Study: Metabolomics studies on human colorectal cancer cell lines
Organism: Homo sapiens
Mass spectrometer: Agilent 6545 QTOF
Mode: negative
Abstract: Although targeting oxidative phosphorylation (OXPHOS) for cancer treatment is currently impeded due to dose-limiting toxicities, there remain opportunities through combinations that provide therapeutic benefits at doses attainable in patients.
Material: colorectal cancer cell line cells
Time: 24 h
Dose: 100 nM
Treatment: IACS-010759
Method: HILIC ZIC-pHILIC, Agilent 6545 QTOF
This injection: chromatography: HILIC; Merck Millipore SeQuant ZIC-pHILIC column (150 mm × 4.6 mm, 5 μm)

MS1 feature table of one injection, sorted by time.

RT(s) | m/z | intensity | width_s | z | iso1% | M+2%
1607 | 241.964 | 2.3e3 | 69 | - | - | -
1607 | 418.098 | 3.1e3 | 7 | - | - | -
1607 | 302.929 | 2.1e3 | 28 | - | - | -
1607 | 652.084 | 2.1e3 | 107 | - | - | -
1609 | 326.033 | 4.0e3 | 62 | - | - | -
1610 | 196.904 | 2.9e3 | 10 | - | - | -
1610 | 347.125 | 2.3e3 | 74 | - | - | -
1611 | 232.942 | 6.3e3 | 9 | - | - | -
1611 | 590.851 | 3.9e3 | 111 | - | - | -
1611 | 389.914 | 3.8e3 | 32 | - | - | -
1611 | 492.866 | 2.4e3 | 16 | - | - | -
1611 | 174.959 | 2.6e3 | 6 | - | - | -
1613 | 390.890 | 5.7e3 | 147 | - | - | -
1613 | 344.062 | 3.5e3 | 11 | - | - | -
1613 | 467.868 | 4.3e3 | 124 | - | - | -
1613 | 373.082 | 2.8e3 | 70 | - | - | -
1613 | 488.873 | 2.3e3 | 7 | - | - | -
1613 | 426.100 | 2.1e3 | 12 | - | - | -
1614 | 544.871 | 2.8e3 | 7 | - | - | -
1614 | 468.890 | 2.2e3 | 6 | - | - | -
1615 | 334.544 | 3.7e3 | 34 | - | - | -
1615 | 603.984 | 2.3e3 | 5 | - | - | -
1617 | 253.018 | 9.7e3 | 140 | - | - | -
1617 | 335.042 | 3.8e3 | 16 | - | - | -
1617 | 249.995 | 3.6e3 | 9 | - | - | -
1618 | 347.102 | 3.7e3 | 7 | - | - | -
1618 | 389.914 | 2.8e3 | 7 | - | - | -
1618 | 347.125 | 2.1e3 | 20 | - | - | -
1619 | 233.039 | 2.8e3 | 76 | - | - | -
1619 | 589.878 | 2.7e3 | 9 | - | - | -
1619 | 197.973 | 2.4e3 | 13 | - | - | -
1619 | 198.958 | 9.8e3 | 13 | - | - | -
1620 | 668.827 | 2.1e3 | 35 | - | - | -
1621 | 326.051 | 2.3e3 | 7 | - | - | -
1621 | 437.088 | 2.6e3 | 47 | 1 | 31 | -
1623 | 418.097 | 2.9e3 | 9 | - | - | -
1623 | 436.109 | 5.9e3 | 7 | - | - | -
1624 | 249.993 | 2.8e3 | 9 | - | - | -
1624 | 390.912 | 2.4e3 | 8 | - | - | -
1626 | 347.103 | 4.1e3 | 78 | 1 | 30 | -
1626 | 335.039 | 3.9e3 | 16 | - | - | -
1630 | 198.954 | 1.0e4 | 17 | - | - | -
1630 | 334.544 | 4.5e3 | 59 | - | - | -
1631 | 344.062 | 4.3e3 | 14 | 1 | 25 | -
1631 | 488.876 | 3.0e3 | 111 | - | - | -
1632 | 96.990 | 3.9e3 | 7 | - | - | -
1632 | 370.882 | 3.9e3 | 115 | - | - | -
1632 | 390.911 | 3.0e3 | 3 | - | - | -
1632 | 434.099 | 7.1e3 | 110 | - | - | -
1632 | 342.024 | 2.9e3 | 195 | - | - | -
1633 | 544.871 | 2.8e3 | 13 | - | - | -
1634 | 198.968 | 6.8e3 | 17 | - | - | -
1634 | 426.099 | 2.6e3 | 6 | - | - | -
1634 | 208.025 | 8.2e3 | 177 | 1 | 20 | -
1634 | 251.048 | 2.4e3 | 5 | - | - | -
1636 | 268.009 | 3.1e3 | 82 | - | - | -
1637 | 208.042 | 4.3e3 | 145 | - | - | -
1637 | 409.924 | 4.0e3 | 9 | - | - | -
1638 | 418.099 | 3.1e3 | 18 | - | - | -
1638 | 240.142 | 2.8e3 | 85 | - | - | -
1638 | 334.859 | 2.3e3 | 131 | - | - | -
1638 | 189.047 | 2.3e3 | 16 | - | - | -
1638 | 956.971 | 2.1e3 | 95 | - | - | -
1639 | 336.919 | 2.7e3 | 18 | 1 | 36 | -
1640 | 272.903 | 3.0e3 | 7 | - | - | -
1640 | 330.923 | 2.9e3 | 23 | - | - | -
1640 | 249.994 | 2.8e3 | 11 | - | - | -
1640 | 196.909 | 2.6e3 | 25 | - | - | -
1640 | 426.101 | 2.6e3 | 3 | - | - | -
1641 | 437.089 | 3.2e3 | 58 | - | - | -
1642 | 164.051 | 5.9e3 | 187 | - | - | -
1642 | 347.105 | 3.0e3 | 7 | - | - | -
1642 | 546.843 | 2.3e3 | 88 | - | - | -
1644 | 344.041 | 7.3e3 | 135 | - | - | -
1644 | 563.856 | 9.3e3 | 117 | - | - | -
1644 | 544.869 | 2.9e3 | 9 | - | - | -
1644 | 249.995 | 2.8e3 | 6 | - | - | -
1644 | 250.966 | 2.3e3 | 66 | - | - | -
1645 | 409.901 | 8.9e3 | 158 | - | - | -
1645 | 545.844 | 2.4e3 | 117 | - | - | -
1646 | 326.035 | 4.6e3 | 5 | - | - | -
1646 | 352.870 | 2.1e3 | 62 | - | - | -
1647 | 426.079 | 4.6e3 | 106 | - | - | -
1647 | 467.891 | 2.3e3 | 12 | - | - | -
1649 | 451.077 | 3.0e3 | 138 | - | - | -
1649 | 603.986 | 2.1e3 | 9 | - | - | -
1649 | 544.845 | 5.5e3 | 124 | - | - | -
1649 | 251.049 | 2.3e3 | 18 | - | - | -
1649 | 343.056 | 2.2e3 | 22 | - | - | -
1650 | 390.912 | 2.5e3 | 20 | - | - | -
1651 | 312.548 | 2.2e3 | 22 | - | - | -
1651 | 426.100 | 2.5e3 | 15 | - | - | -
1652 | 468.867 | 3.9e3 | 133 | - | - | -
1652 | 426.584 | 2.8e3 | 8 | - | - | -
1653 | 564.855 | 8.4e3 | 115 | - | - | -
1653 | 344.062 | 4.1e3 | 26 | - | - | -
1653 | 426.578 | 3.0e3 | 53 | - | - | -
1653 | 197.974 | 2.2e3 | 16 | - | - | -
1654 | 96.991 | 4.1e3 | 6 | - | - | -
1654 | 249.996 | 2.3e3 | 7 | - | - | -
1655 | 342.047 | 2.1e3 | 43 | - | - | -
1655 | 121.029 | 4.1e3 | 137 | - | - | -
1655 | 174.971 | 2.8e3 | 9 | - | - | -
1655 | 293.891 | 2.3e3 | 5 | - | - | -
1655 | 510.901 | 2.1e3 | 11 | - | - | -
1656 | 352.865 | 2.3e3 | 11 | - | - | -
1656 | 622.821 | 2.1e3 | 61 | - | - | -
1657 | 640.833 | 6.7e3 | 112 | - | - | -
1659 | 197.958 | 3.8e3 | 28 | - | - | -
1659 | 303.544 | 3.1e3 | 54 | 2 | 47 | -
1659 | 329.092 | 3.0e3 | 93 | - | - | -
1659 | 642.830 | 2.7e3 | 114 | - | - | -
1659 | 412.114 | 2.6e3 | 5 | - | - | -
1659 | 544.871 | 2.6e3 | 24 | - | - | -
1660 | 641.832 | 3.2e3 | 107 | - | - | -
1661 | 474.842 | 3.0e3 | 54 | - | - | -
1662 | 334.565 | 2.9e3 | 28 | - | - | -
1662 | 306.096 | 2.1e3 | 43 | - | - | -
1663 | 251.031 | 4.8e3 | 110 | - | - | -
1663 | 352.870 | 2.2e3 | 9 | - | - | -
1663 | 347.103 | 4.2e3 | 43 | - | - | -
1663 | 234.923 | 3.3e3 | 8 | - | - | -
1663 | 389.913 | 3.0e3 | 14 | - | - | -
1663 | 235.007 | 2.4e3 | 112 | - | - | -
1663 | 325.046 | 2.3e3 | 66 | - | - | -
1664 | 391.092 | 3.2e3 | 113 | 1 | 28 | -
1665 | 412.091 | 7.5e3 | 58 | - | - | -
1667 | 189.046 | 3.0e3 | 27 | - | - | -
1667 | 156.959 | 2.6e3 | 8 | - | - | -
1667 | 233.020 | 7.0e3 | 76 | - | - | -
1667 | 489.066 | 3.8e3 | 67 | - | - | -
1667 | 373.082 | 2.9e3 | 78 | - | - | -
1668 | 239.157 | 9.1e3 | 131 | - | - | -
1668 | 189.031 | 5.8e3 | 98 | - | - | -
1668 | 233.039 | 4.1e3 | 75 | - | - | -
1668 | 257.927 | 2.2e3 | 7 | - | - | -
1669 | 436.109 | 5.3e3 | 5 | - | - | -
1669 | 258.940 | 4.2e3 | 14 | - | - | -
1669 | 240.143 | 3.5e3 | 26 | - | - | -
1670 | 156.948 | 5.1e3 | 11 | - | - | -
1671 | 414.876 | 2.6e3 | 56 | 1 | 31 | -
1671 | 304.044 | 2.2e3 | 20 | - | - | -
1672 | 336.919 | 3.5e3 | 29 | - | - | -
1672 | 147.029 | 2.4e3 | 71 | - | - | -
1672 | 120.053 | 5.2e3 | 7 | - | - | -
1672 | 335.042 | 4.8e3 | 57 | - | - | -
1672 | 242.103 | 2.2e3 | 51 | - | - | -
1674 | 234.925 | 4.9e3 | 14 | - | - | -
1674 | 188.093 | 3.5e3 | 42 | - | - | -
1676 | 196.920 | 2.5e3 | 5 | - | - | -
1676 | 96.990 | 4.2e3 | 6 | - | - | -
1676 | 413.099 | 3.4e3 | 95 | - | - | -
1677 | 303.545 | 3.1e3 | 18 | - | - | -
1678 | 344.062 | 3.4e3 | 13 | - | - | -
1678 | 249.996 | 2.9e3 | 18 | - | - | -
1678 | 418.098 | 3.5e3 | 12 | - | - | -
1679 | 306.076 | 3.8e3 | 66 | - | - | -
1679 | 240.160 | 3.7e3 | 26 | - | - | -
1679 | 249.994 | 2.3e3 | 22 | - | - | -
1679 | 251.033 | 2.2e3 | 9 | - | - | -
1680 | 189.047 | 2.7e3 | 23 | - | - | -
1680 | 257.924 | 2.4e3 | 104 | - | - | -
1680 | 391.092 | 2.7e3 | 28 | - | - | -
1681 | 352.861 | 2.6e3 | 18 | - | - | -
1681 | 60.994 | 2.1e3 | 66 | - | - | -
1682 | 294.895 | 3.5e3 | 27 | - | - | -
1682 | 325.538 | 3.4e3 | 64 | - | - | -
1682 | 603.984 | 2.3e3 | 5 | - | - | -
1684 | 258.940 | 4.4e3 | 37 | - | - | -
1684 | 234.941 | 3.2e3 | 17 | - | - | -
1684 | 326.031 | 4.5e3 | 8 | - | - | -
1685 | 288.948 | 4.6e3 | 82 | - | - | -
1686 | 238.146 | 4.0e3 | 30 | - | - | -
1687 | 294.890 | 4.2e3 | 7 | - | - | -
1691 | 138.936 | 2.5e3 | 18 | - | - | -
1694 | 196.921 | 2.3e3 | 12 | - | - | -
1695 | 234.939 | 4.4e3 | 10 | - | - | -
1695 | 326.049 | 2.6e3 | 9 | - | - | -
1697 | 326.030 | 4.2e3 | 18 | - | - | -
1699 | 240.160 | 3.0e3 | 10 | - | - | -
1699 | 240.142 | 2.8e3 | 14 | - | - | -
1700 | 274.900 | 2.2e3 | 6 | - | - | -
1703 | 310.922 | 7.1e3 | 5 | - | - | -
1703 | 196.921 | 2.2e3 | 5 | - | - | -
1703 | 189.047 | 2.1e3 | 8 | - | - | -
1704 | 312.902 | 3.2e3 | 28 | - | - | -
1705 | 240.155 | 2.9e3 | 5 | - | - | -
1705 | 234.939 | 5.0e3 | 7 | - | - | -
1705 | 436.091 | 2.2e3 | 11 | - | - | -
1706 | 138.937 | 3.3e3 | 13 | - | - | -
1709 | 411.112 | 5.1e3 | 11 | 1 | 33 | -
1709 | 274.900 | 2.3e3 | 3 | - | - | -
1710 | 418.098 | 3.0e3 | 18 | - | - | -
1711 | 240.142 | 3.0e3 | 7 | - | - | -
1711 | 336.918 | 2.9e3 | 18 | - | - | -
1711 | 169.098 | 2.6e3 | 53 | - | - | -
1711 | 138.939 | 2.6e3 | 6 | - | - | -
1711 | 262.144 | 2.4e3 | 69 | - | - | -
1712 | 166.070 | 2.2e3 | 65 | - | - | -
1715 | 155.962 | 7.6e3 | 45 | - | - | -
